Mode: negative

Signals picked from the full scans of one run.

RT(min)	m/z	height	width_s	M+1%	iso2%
7.89	301.787	1.1e1	10	-	-
7.89	399.803	6.1e0	6	-	-
7.89	418.796	6.1e0	9	-	-
7.89	190.931	5.4e0	16	-	-
7.91	148.901	1.7e1	13	-	-
7.92	104.932	7.1e0	14	-	-
7.92	192.935	5.1e0	9	-	-
7.92	300.872	5.1e0	5	-	-
7.96	142.896	1.6e1	16	-	-
7.96	112.984	6.4e0	16	-	-
7.96	216.824	6.0e0	9	-	-
7.99	304.790	2.2e1	12	-	-
8.03	248.941	1.8e1	22	-	-
8.03	298.790	9.3e0	9	-	-
8.04	140.899	2.2e1	14	-	-
8.04	533.745	4.1e0	8	-	-
8.06	401.805	1.3e1	9	-	-
8.06	299.790	9.1e0	8	-	-
8.06	247.939	7.1e0	7	-	-
8.08	603.654	4.1e0	11	-	-
8.09	117.931	1.3e1	17	-	-
8.11	344.863	1.8e1	17	-	-
8.11	114.938	4.1e0	12	-	-
8.13	117.926	1.4e1	27	-	-
8.13	221.085	1.0e1	10	-	-
8.15	264.826	9.5e0	6	-	-
8.15	529.700	6.1e0	9	-	-
8.15	632.630	5.7e0	6	-	-
8.23	184.888	1.4e1	9	-	-
8.23	260.818	1.3e1	16	-	-
8.23	262.823	9.1e0	9	-	-
8.23	742.550	3.0e0	10	-	-
8.25	146.937	1.5e1	20	-	-
8.25	340.862	1.1e1	8	-	-
8.25	243.814	4.1e0	6	-	-
8.26	174.867	1.6e1	16	-	-
8.26	302.783	1.5e1	7	-	-
8.26	246.938	1.0e1	6	-	-
8.26	264.816	8.1e0	7	-	-
8.26	186.931	5.1e0	5	-	-
8.28	154.950	6.1e0	7	-	-
8.30	248.938	1.4e1	16	-	-
8.30	188.888	1.1e1	45	-	-
8.30	319.758	6.8e0	4	-	-
8.30	172.959	4.1e0	14	-	-
8.32	100.931	2.0e1	20	-	-
8.32	300.875	6.1e0	6	-	-
8.32	742.550	3.0e0	10	-	-
8.33	142.897	1.7e1	29	-	-
8.33	102.932	1.1e1	11	-	-
8.35	303.787	1.1e1	7	-	-
8.38	240.876	1.0e1	9	-	-
8.38	247.940	1.0e1	5	-	-
8.38	430.817	6.1e0	12	-	-
8.40	298.790	9.1e0	12	-	-
8.40	103.920	8.1e0	20	-	-
8.42	148.904	1.6e1	8	-	-
8.42	260.824	1.4e1	9	-	-
8.50	627.653	7.1e0	8	-	-
8.50	362.733	6.1e0	11	-	-
8.52	145.899	1.8e1	46	-	-
8.54	112.987	1.0e1	30	-	-
8.55	429.806	1.0e1	4	-	-
8.57	316.862	8.5e0	10	-	-
8.57	214.827	6.0e0	8	-	-
8.57	129.934	5.1e0	17	-	-
8.59	218.830	1.4e1	8	-	-
8.59	117.927	1.3e1	36	-	-
8.59	219.830	5.1e0	8	-	-
8.60	189.885	6.1e0	10	-	-
8.62	137.009	1.7e1	50	-	-
8.62	201.149	7.1e0	6	-	-
8.64	176.859	9.1e0	13	-	-
8.66	100.933	1.8e1	43	-	-
8.66	305.792	9.1e0	6	-	-
8.66	222.823	4.1e0	9	-	-
8.67	250.946	1.5e1	27	-	-
8.67	114.932	4.1e0	10	-	-
8.69	174.862	1.5e1	8	-	-
8.69	248.941	1.3e1	10	-	-
8.69	118.929	6.8e0	13	-	-
8.71	342.855	1.1e1	11	-	-
8.71	144.925	8.2e0	15	-	-
8.72	102.948	1.6e1	12	-	-
8.74	114.938	5.1e0	18	-	-
8.76	302.786	1.1e1	13	-	-
8.76	298.791	1.1e1	14	-	-
8.76	364.746	7.1e0	6	-	-
8.77	186.886	9.1e0	18	-	-
8.79	142.899	1.9e1	12	-	-
8.81	262.819	1.4e1	13	-	-
8.81	184.894	1.4e1	9	-	-
8.81	305.802	1.0e1	5	-	-
8.81	457.804	7.1e0	9	-	-
8.81	412.733	3.0e0	9	-	-
8.84	143.897	2.2e1	15	-	-
8.84	187.889	1.2e1	9	-	-
8.84	475.805	6.1e0	6	-	-
8.84	300.872	5.1e0	9	-	-
8.84	379.779	3.0e0	6	-	-
8.86	188.886	1.4e1	7	-	-
8.86	147.894	8.0e0	10	-	-
8.89	246.940	9.7e0	12	-	-
8.89	114.935	8.1e0	10	-	-
8.93	303.787	8.1e0	10	-	-
8.93	429.797	8.1e0	8	-	-
8.93	234.871	6.1e0	7	-	-
8.93	224.828	4.1e0	8	-	-
8.94	187.892	1.0e1	7	-	-
8.96	322.760	6.1e0	13	-	-
8.96	618.657	4.1e0	6	-	-
8.98	459.780	4.1e0	9	-	-
9.00	189.890	1.0e1	7	-	-
9.01	260.820	8.1e0	14	-	-
9.03	259.824	1.1e1	6	-	-
9.05	678.025	2.3e1	11	-	-
9.05	629.992	1.7e1	10	-	-
9.05	931.834	6.1e0	7	-	-
9.06	117.929	1.3e1	20	-	-
9.06	783.938	1.0e1	7	-	-
9.08	184.890	1.0e1	18	-	-
9.08	340.864	8.1e0	9	-	-
9.13	302.769	9.8e0	9	-	-
9.15	114.934	1.0e1	8	-	-
9.18	368.979	1.3e1	9	-	-
9.18	146.937	1.3e1	5	-	-
9.18	176.857	8.5e0	13	-	-
9.23	186.887	1.0e1	15	-	-
9.23	418.794	8.4e0	10	-	-
9.25	303.792	6.1e0	6	-	-
9.27	140.899	2.0e1	27	-	-
9.27	102.952	1.1e1	7	-	-
9.28	144.926	8.1e0	12	-	-
9.30	184.893	1.1e1	5	-	-
9.30	307.782	8.1e0	10	-	-
9.30	457.797	7.1e0	8	-	-
9.32	368.975	1.8e1	7	-	-
9.32	103.918	7.1e0	12	-	-
9.34	144.899	1.7e1	11	-	-
9.37	148.899	1.8e1	7	-	-
9.37	112.985	1.3e1	16	-	-
9.37	187.891	9.1e0	14	-	-
9.39	300.800	1.0e1	11	-	-
9.39	183.019	3.0e0	5	-	-
9.40	145.899	1.7e1	31	-	-
9.40	270.869	1.3e1	18	-	-
9.40	246.935	1.0e1	7	-	-
9.40	220.832	1.0e1	16	-	-
9.40	114.937	7.8e0	6	-	-
9.40	558.669	5.1e0	6	-	-
9.42	129.934	8.1e0	11	-	-
9.42	218.836	8.1e0	6	-	-
9.44	144.896	2.1e1	11	-	-
9.44	100.932	1.9e1	8	-	-
9.45	118.932	8.0e0	6	-	-
9.45	247.939	6.1e0	8	-	-
9.45	178.886	6.1e0	7	-	-
9.47	342.852	9.2e0	8	-	-
9.47	316.867	7.7e0	6	-	-
9.49	248.941	1.2e1	15	-	-
9.49	496.734	7.5e0	7	-	-
9.49	114.932	6.3e0	8	-	-
9.51	174.866	1.4e1	16	-	-
9.51	259.823	1.0e1	10	-	-
9.51	340.858	8.1e0	11	-	-
9.54	148.900	1.2e1	10	-	-
9.54	184.893	8.1e0	8	-	-
9.54	240.870	7.1e0	8	-	-
9.54	215.164	6.1e0	11	-	-
9.56	137.011	1.5e1	5	-	-
9.56	261.831	8.4e0	8	-	-
9.56	104.930	4.1e0	16	-	-
9.57	100.936	2.1e1	32	-	-
9.57	302.783	1.1e1	18	-	-
9.57	303.782	8.1e0	5	-	-
9.57	218.834	8.1e0	5	-	-
9.57	192.888	6.1e0	10	-	-
9.59	344.856	1.4e1	8	-	-
9.59	118.925	7.1e0	9	-	-
9.59	219.832	7.1e0	8	-	-
9.59	214.827	5.1e0	8	-	-
9.61	188.887	1.1e1	23	-	-
9.62	218.828	9.1e0	7	-	-
9.64	264.818	8.1e0	8	-	-
9.64	168.989	8.1e0	8	-	-
9.64	216.825	5.1e0	11	-	-
9.64	175.870	4.1e0	10	-	-
9.66	142.896	1.6e1	23	-	-
9.66	117.930	1.5e1	18	-	-
9.66	304.786	9.4e0	7	-	-
9.66	190.932	6.1e0	8	-	-
9.66	127.926	5.1e0	11	-	-
9.68	144.897	2.0e1	9	-	-
9.68	146.937	1.2e1	16	-	-
9.69	100.931	2.0e1	7	-	-
9.73	362.746	5.1e0	13	-	-
9.74	174.862	1.2e1	10	-	-
9.74	154.945	5.1e0	4	-	-
9.74	129.938	4.1e0	11	-	-
9.79	527.720	5.1e0	8	-	-
9.81	102.934	9.1e0	11	-	-
9.83	220.832	1.2e1	11	-	-
9.83	418.814	4.1e0	15	-	-
9.86	316.867	8.1e0	10	-	-
9.86	261.824	7.1e0	7	-	-
9.88	319.753	5.1e0	16	-	-
9.88	596.673	5.1e0	9	-	-
9.90	401.814	6.1e0	9	-	-
9.90	190.928	5.1e0	10	-	-
9.91	148.902	1.3e1	6	-	-
9.93	117.926	1.7e1	7	-	-
9.95	142.897	1.0e1	7	-	-
9.95	188.886	8.1e0	13	-	-
9.95	221.834	3.0e0	4	-	-
9.96	100.934	2.3e1	8	-	-
9.96	158.890	2.1e1	15	-	-
9.96	140.901	1.9e1	37	-	-
9.96	305.792	1.0e1	16	-	-
9.98	262.822	1.2e1	8	-	-
9.98	103.923	7.1e0	26	-	-
9.98	104.931	5.1e0	5	-	-
10.00	112.987	1.2e1	46	-	-
10.00	102.950	1.1e1	6	-	-
10.00	184.894	9.1e0	10	-	-
10.00	243.194	8.1e0	7	-	-
10.00	316.776	7.1e0	7	-	-
10.05	144.927	1.6e1	8	-	-
10.05	259.829	8.1e0	6	-	-
10.08	117.930	1.9e1	8	-	-
10.08	148.901	1.5e1	16	-	-
10.08	142.900	9.1e0	7	-	-
10.08	187.937	8.1e0	9	-	-
10.08	129.933	7.1e0	3	-	-
10.12	114.931	7.1e0	8	-	-
10.12	183.013	6.1e0	11	-	-
10.13	145.900	1.0e1	7	-	-
10.13	542.736	7.1e0	9	-	-
10.15	174.862	1.6e1	5	-	-
10.17	220.834	1.3e1	6	-	-
10.17	302.790	1.0e1	8	-	-
10.17	260.823	8.8e0	16	-	-
10.19	305.799	1.1e1	3	-	-
10.19	217.832	8.1e0	6	-	-
10.19	248.944	6.1e0	8	-	-
10.20	118.930	9.5e0	17	-	-
10.20	429.810	9.1e0	7	-	-
10.20	316.871	9.1e0	6	-	-
10.22	187.890	9.1e0	18	-	-
10.22	134.895	6.1e0	15	-	-
10.22	239.871	3.0e0	9	-	-
10.24	308.786	1.3e1	10	-	-
10.25	140.897	1.2e1	11	-	-
10.27	344.858	1.7e1	10	-	-
10.27	142.901	1.3e1	12	-	-
10.27	186.892	8.0e0	9	-	-
10.27	265.145	4.1e0	10	-	-
10.29	104.933	6.1e0	12	-	-
10.30	458.800	3.0e0	9	-	-
10.32	102.935	1.7e1	8	-	-
10.32	176.861	1.3e1	7	-	-
10.32	305.780	8.1e0	12	-	-
10.32	154.949	5.1e0	8	-	-
10.34	117.927	1.8e1	9	-	-
10.37	117.930	1.9e1	12	-	-
10.37	444.704	3.0e0	15	-	-
10.39	140.902	1.8e1	16	-	-
10.39	112.989	1.0e1	17	-	-
10.39	517.123	7.1e0	11	-	-
10.41	262.825	1.3e1	14	-	-
10.41	118.928	6.1e0	10	-	-
10.41	183.013	6.0e0	8	-	-
10.42	114.936	1.2e1	6	-	-
10.46	144.900	2.1e1	14	-	-
10.47	344.855	1.6e1	9	-	-
10.49	418.787	1.2e1	10	-	-
10.49	187.890	6.1e0	9	-	-
10.51	137.009	1.9e1	55	-	-
10.51	142.897	1.3e1	14	-	-
10.51	148.898	9.4e0	9	-	-
10.53	240.870	5.1e0	6	-	-
10.54	174.865	2.0e1	27	-	-
10.54	250.948	8.1e0	12	-	-
10.54	316.868	6.1e0	6	-	-
10.56	102.950	1.6e1	7	-	-
10.56	245.818	6.2e0	6	-	-
10.56	136.892	6.1e0	6	-	-
10.58	176.863	1.4e1	9	-	-
10.58	184.890	9.5e0	9	-	-
10.58	104.931	5.1e0	17	-	-
10.59	101.925	4.1e0	10	-	-
10.61	344.865	1.2e1	6	-	-
10.61	339.202	6.4e0	12	-	-
10.66	112.986	1.6e1	9	-	-
10.66	148.901	1.3e1	12	-	-
10.68	304.796	9.8e0	7	-	-
10.68	429.800	6.1e0	5	-	-
10.68	168.985	5.1e0	10	-	-
10.70	637.154	6.1e0	7	-	-
10.71	145.898	1.1e1	29	-	-
10.73	340.861	1.2e1	11	-	-
10.75	262.823	1.1e1	19	-	-
10.75	146.934	1.0e1	8	-	-
10.76	144.924	1.3e1	11	-	-
10.76	184.893	5.1e0	8	-	-
10.78	218.829	7.1e0	5	-	-
10.78	183.017	7.1e0	6	-	-
10.80	143.899	1.3e1	22	-	-
10.85	114.935	9.1e0	8	-	-
10.85	134.894	7.1e0	18	-	-
10.85	113.926	5.0e0	9	-	-
10.90	206.975	3.0e0	7	-	-
10.92	137.009	1.7e1	29	-	-
10.92	276.797	5.1e0	8	-	-
10.92	217.825	5.1e0	8	-	-
10.93	265.150	1.0e1	11	-	-
10.95	340.866	1.2e1	9	-	-
10.95	148.899	1.1e1	30	-	-
10.97	243.194	8.1e0	8	-	-
10.98	189.891	7.1e0	7	-	-
10.98	241.181	3.0e0	7	-	-
11.02	144.896	2.0e1	10	-	-
11.02	190.885	1.2e1	8	-	-
11.05	134.895	9.1e0	7	-	-
11.05	256.819	6.1e0	16	-	-
11.09	270.866	9.1e0	12	-	-
11.09	118.927	7.1e0	11	-	-
11.09	103.922	6.2e0	7	-	-
11.10	199.853	5.1e0	13	-	-
11.12	117.928	2.1e1	20	-	-
11.12	143.898	1.7e1	19	-	-
11.12	344.858	1.4e1	9	-	-
11.12	259.825	6.1e0	6	-	-
11.14	183.014	8.1e0	11	-	-
11.16	112.987	1.3e1	21	-	-
11.16	265.144	1.2e1	6	-	-
11.16	125.931	5.9e0	11	-	-
11.19	190.891	1.1e1	8	-	-
11.21	262.823	1.1e1	15	-	-
11.21	270.875	1.1e1	8	-	-
11.21	145.902	9.9e0	9	-	-
11.27	485.272	1.0e1	10	-	-
11.27	103.919	5.1e0	8	-	-
11.29	306.789	6.9e0	7	-	-
11.34	117.930	2.1e1	15	-	-
11.34	260.824	7.1e0	9	-	-
11.36	161.897	1.9e1	12	-	-
11.36	137.011	1.5e1	9	-	-
11.38	144.923	1.6e1	14	-	-
11.39	148.904	1.2e1	17	-	-
11.39	368.973	7.1e0	15	-	-
11.44	143.900	1.4e1	24	-	-
11.46	148.899	1.1e1	15	-	-
11.48	114.935	1.1e1	14	-	-
11.48	259.823	8.1e0	8	-	-
11.48	101.929	3.2e0	12	-	-
11.50	144.897	1.7e1	7	-	-
11.50	174.868	1.5e1	13	-	-
11.51	112.983	1.1e1	9	-	-
11.53	265.154	2.2e1	6	-	-
11.53	118.934	7.1e0	8	-	-
11.56	142.898	1.2e1	22	-	-
11.56	140.902	1.0e1	13	-	-
11.56	188.884	7.1e0	9	-	-
11.60	262.826	6.0e0	7	-	-
11.60	104.930	4.1e0	8	-	-
11.61	146.901	1.9e1	8	-	-
11.61	297.154	1.3e1	14	-	-
11.61	190.889	1.1e1	8	-	-
11.63	174.864	1.9e1	22	-	-
11.63	137.007	1.7e1	23	-	-
11.63	187.887	8.6e0	11	-	-
11.65	118.928	8.8e0	8	-	-
11.65	134.896	6.5e0	14	-	-
11.65	542.738	5.0e0	9	-	-
11.67	316.751	7.1e0	7	-	-
11.67	136.894	4.1e0	8	-	-
11.68	190.931	8.1e0	8	-	-
11.68	270.864	8.1e0	6	-	-
11.70	485.292	1.6e1	8	-	-
11.70	145.903	1.2e1	9	-	-
11.70	125.928	6.1e0	21	-	-
11.73	337.206	9.1e0	9	-	-
11.75	140.902	1.4e1	11	-	-
11.75	269.209	8.1e0	10	-	-
11.77	114.937	1.4e1	7	-	-
11.78	485.286	1.6e1	6	-	-
11.78	144.897	1.0e1	5	-	-
11.78	182.984	4.1e0	9	-	-
11.82	468.973	1.2e1	8	-	-
11.82	199.857	6.2e0	10	-	-
11.84	145.932	5.1e0	21	-	-
11.85	127.932	1.3e1	8	-	-
11.85	190.885	6.9e0	8	-	-
11.87	117.929	2.2e1	38	-	-
11.87	125.930	7.1e0	8	-	-
11.87	190.926	4.1e0	13	-	-
11.89	164.899	1.9e1	8	-	-
11.89	118.927	8.1e0	5	-	-
11.90	176.865	7.8e0	11	-	-
11.92	262.816	7.1e0	7	-	-
